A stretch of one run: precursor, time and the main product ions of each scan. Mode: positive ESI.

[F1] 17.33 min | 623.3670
strong (>30%): 587.392
medium (5-30%): 203.052 623.369

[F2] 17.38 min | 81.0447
strong (>30%): 53.039 54.034 79.054 81.045
medium (5-30%): 71.960

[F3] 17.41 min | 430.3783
strong (>30%): 165.091 430.380
medium (5-30%): 164.083 166.094 205.122
weak (<5%): 57.070 71.086 163.111 177.091 358.308

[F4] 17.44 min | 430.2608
strong (>30%): 164.083 165.091 358.307
medium (5-30%): 163.112 166.094 205.122
weak (<5%): 57.070 71.086

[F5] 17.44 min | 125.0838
strong (>30%): 83.060 84.044 84.064 84.081 116.972 125.083
medium (5-30%): 82.065 93.057 98.984 108.081

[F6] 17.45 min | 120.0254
strong (>30%): 79.029 93.045 102.092
medium (5-30%): 52.018 79.978

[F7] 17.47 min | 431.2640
strong (>30%): 164.083 165.091 166.094 359.311
medium (5-30%): 205.122 206.125 395.287
weak (<5%): 57.070 71.086 83.085 164.115 167.097 431.264

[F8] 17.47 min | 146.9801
strong (>30%): 123.964
medium (5-30%): 64.927 105.070 105.954
weak (<5%): 119.086 146.980

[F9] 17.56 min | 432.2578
strong (>30%): 165.091 358.308
medium (5-30%): 164.083 166.095 167.097 360.313 432.260
weak (<5%): 206.125 394.284 396.281

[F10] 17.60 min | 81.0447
strong (>30%): 54.034 79.054

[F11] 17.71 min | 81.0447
strong (>30%): 54.034 81.045
medium (5-30%): 79.054
weak (<5%): 53.039 53.998

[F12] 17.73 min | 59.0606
strong (>30%): 59.061
weak (<5%): 52.536

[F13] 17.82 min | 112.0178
strong (>30%): 89.002 98.007
medium (5-30%): 88.005 107.013 110.025
weak (<5%): 79.996 96.118

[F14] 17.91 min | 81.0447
strong (>30%): 53.039 54.034 79.054
medium (5-30%): 54.042

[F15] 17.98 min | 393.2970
strong (>30%): 311.126
medium (5-30%): 142.939 393.297

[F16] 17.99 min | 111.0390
strong (>30%): 88.004 97.010
medium (5-30%): 106.015
weak (<5%): 78.999 87.004 109.028

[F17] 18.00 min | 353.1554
strong (>30%): 142.939 312.129
medium (5-30%): 80.948 90.977 230.139 311.125
weak (<5%): 158.964 219.970

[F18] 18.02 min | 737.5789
strong (>30%): 184.073 226.951
medium (5-30%): 90.977 158.964 329.242 362.926 430.914 465.218 660.496 719.570
weak (<5%): 86.096 104.107 227.955

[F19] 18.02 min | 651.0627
strong (>30%): 311.126 379.113 447.101
medium (5-30%): 90.977 158.964 226.951 310.887
weak (<5%): 242.925 379.065

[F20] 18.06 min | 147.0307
strong (>30%): 123.964 124.015
medium (5-30%): 64.927 128.951 142.026 147.031
weak (<5%): 97.008 105.954 122.019

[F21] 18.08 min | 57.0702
strong (>30%): 53.003

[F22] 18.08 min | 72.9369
strong (>30%): 55.055
medium (5-30%): 72.937
weak (<5%): 53.039

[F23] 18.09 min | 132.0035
strong (>30%): 72.937 88.004 90.948 97.009 113.964 122.019
medium (5-30%): 86.096 89.002 90.903 98.007 99.003 108.958 115.964
weak (<5%): 106.015 107.012 108.914 117.960 121.966

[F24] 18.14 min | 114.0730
strong (>30%): 72.937 90.948
weak (<5%): 108.958

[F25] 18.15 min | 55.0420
strong (>30%): 53.039 55.042
medium (5-30%): 53.003
weak (<5%): 51.023

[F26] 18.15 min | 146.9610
strong (>30%): 124.015
medium (5-30%): 123.964 128.951 142.025 146.961
weak (<5%): 55.935 64.927 97.007 122.019

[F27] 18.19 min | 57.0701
strong (>30%): 53.003

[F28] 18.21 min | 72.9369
strong (>30%): 55.055
medium (5-30%): 72.937
weak (<5%): 53.039 55.935

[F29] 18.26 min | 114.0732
strong (>30%): 72.937 90.948
weak (<5%): 108.958

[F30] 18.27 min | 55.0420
strong (>30%): 53.003 53.039 55.042
weak (<5%): 51.023

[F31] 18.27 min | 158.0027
strong (>30%): 106.992 125.002
medium (5-30%): 97.008 111.968 112.112 115.964 116.962 129.979 134.971
weak (<5%): 74.938 78.997 116.968 132.970 133.975 153.014

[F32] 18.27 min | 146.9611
strong (>30%): 123.964 124.015
medium (5-30%): 55.935 128.951 142.026 146.961
weak (<5%): 64.927 88.968 97.008 122.019

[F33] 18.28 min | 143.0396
strong (>30%): 120.024
medium (5-30%): 72.937 73.938 79.018 88.023 90.948 91.948 97.008 113.964 114.966 118.967 119.968 132.976
weak (<5%): 55.935 56.942 57.943 102.013 125.023 131.974

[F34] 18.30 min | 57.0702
strong (>30%): 53.003

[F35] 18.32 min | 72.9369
strong (>30%): 55.055
medium (5-30%): 72.937
weak (<5%): 53.039 55.935

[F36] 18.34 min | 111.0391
strong (>30%): 87.004 88.004 97.010
medium (5-30%): 96.009 106.015 109.028
weak (<5%): 57.935 69.934 70.942 72.937 78.999 90.948

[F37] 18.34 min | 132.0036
strong (>30%): 72.937 90.948 113.964
medium (5-30%): 86.096 90.903 99.003 108.958 122.019
weak (<5%): 97.009

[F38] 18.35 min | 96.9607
strong (>30%): 55.935 86.006
medium (5-30%): 69.034 85.006 95.012
weak (<5%): 56.050 70.942 88.952

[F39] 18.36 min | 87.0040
strong (>30%): 72.937 87.004
medium (5-30%): 55.935 69.070

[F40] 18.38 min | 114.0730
strong (>30%): 72.937 90.948
weak (<5%): 108.958

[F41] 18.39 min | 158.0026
strong (>30%): 97.008 106.992 125.002
medium (5-30%): 111.968 112.112 115.964 116.961 116.968 129.979 134.972
weak (<5%): 72.937 74.938 78.997 112.075 132.969 133.974 150.980

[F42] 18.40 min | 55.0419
strong (>30%): 53.003 53.039 55.042
weak (<5%): 51.023

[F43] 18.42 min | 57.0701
strong (>30%): 53.003

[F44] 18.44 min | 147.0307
strong (>30%): 123.964 124.015 128.951
medium (5-30%): 55.935 64.927 88.968 142.025 147.031
weak (<5%): 97.007 122.019

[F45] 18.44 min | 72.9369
strong (>30%): 55.055
medium (5-30%): 72.937
weak (<5%): 53.039 55.935

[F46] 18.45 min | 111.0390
strong (>30%): 87.004 88.004 97.009
medium (5-30%): 55.055 96.009 106.015 109.028
weak (<5%): 57.935 69.934 71.929 78.999 90.948

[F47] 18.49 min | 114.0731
strong (>30%): 72.937 90.948
weak (<5%): 108.958

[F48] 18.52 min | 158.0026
strong (>30%): 125.002
medium (5-30%): 97.008 106.992 111.968 112.112 115.964 116.962 129.979 134.972
weak (<5%): 78.997 90.948 92.948 132.969 150.979

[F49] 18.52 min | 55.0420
strong (>30%): 53.003 53.039 55.042
weak (<5%): 51.023

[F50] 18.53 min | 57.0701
strong (>30%): 53.002

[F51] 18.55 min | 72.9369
strong (>30%): 55.055
medium (5-30%): 55.935 72.937
weak (<5%): 53.039

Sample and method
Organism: Homo sapiens
Run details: method: LC-MS/MS positive, data-dependent MS2 setting IE1; material: vaginal fluid
Project: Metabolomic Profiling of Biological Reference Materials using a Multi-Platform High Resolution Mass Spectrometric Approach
